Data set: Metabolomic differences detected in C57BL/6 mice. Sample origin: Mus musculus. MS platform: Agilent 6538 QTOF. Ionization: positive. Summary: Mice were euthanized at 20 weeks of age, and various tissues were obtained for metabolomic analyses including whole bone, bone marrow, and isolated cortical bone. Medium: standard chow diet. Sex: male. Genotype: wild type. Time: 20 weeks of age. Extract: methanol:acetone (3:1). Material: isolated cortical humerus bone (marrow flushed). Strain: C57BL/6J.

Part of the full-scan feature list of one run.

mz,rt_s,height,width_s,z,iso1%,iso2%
123.939,284,4.2e3,49,-,-,-
283.066,284,3.7e3,14,-,-,-
838.522,284,2.5e3,14,1,50,-
288.209,284,2.0e3,8,-,-,-
206.115,284,1.7e3,7,-,-,-
161.106,284,1.6e3,27,-,-,-
239.099,284,1.4e3,16,-,-,-
437.183,284,1.3e3,7,-,-,-
840.537,284,1.2e3,18,-,-,-
113.105,285,5.5e3,12,-,-,-
103.127,285,3.4e3,48,-,-,-
695.924,285,3.0e3,11,-,-,-
188.069,285,2.7e3,11,-,-,-
372.158,285,2.2e3,52,-,-,-
117.135,285,1.9e3,15,-,-,-
514.311,285,1.7e3,10,-,-,-
429.113,285,1.7e3,26,-,-,-
274.271,285,1.6e3,14,-,-,-
376.970,285,1.3e3,16,-,-,-
180.147,285,1.2e3,19,-,-,-
251.148,285,1.2e3,20,-,-,-
706.395,286,4.7e3,7,2,92,-
770.503,286,4.4e3,10,1,55,-
192.020,286,4.1e3,31,-,-,-
774.534,286,3.4e3,8,-,-,-
776.548,286,2.4e3,18,-,-,-
508.303,286,1.8e3,5,-,-,-
735.406,286,1.7e3,15,-,-,-
796.513,286,1.4e3,14,-,-,-
213.139,286,1.3e3,15,-,-,-
170.982,286,1.1e3,7,-,-,-
724.516,288,8.6e3,10,1,44,-
810.492,288,4.6e3,8,1,59,-
836.509,288,4.3e3,12,1,27,-
158.114,288,4.2e3,20,-,-,-
461.263,288,4.1e3,30,-,-,-
746.501,288,3.5e3,8,1,47,-
752.547,288,3.2e3,12,1,50,-
772.512,288,2.9e3,15,1,51,-
360.998,288,2.4e3,15,-,-,-
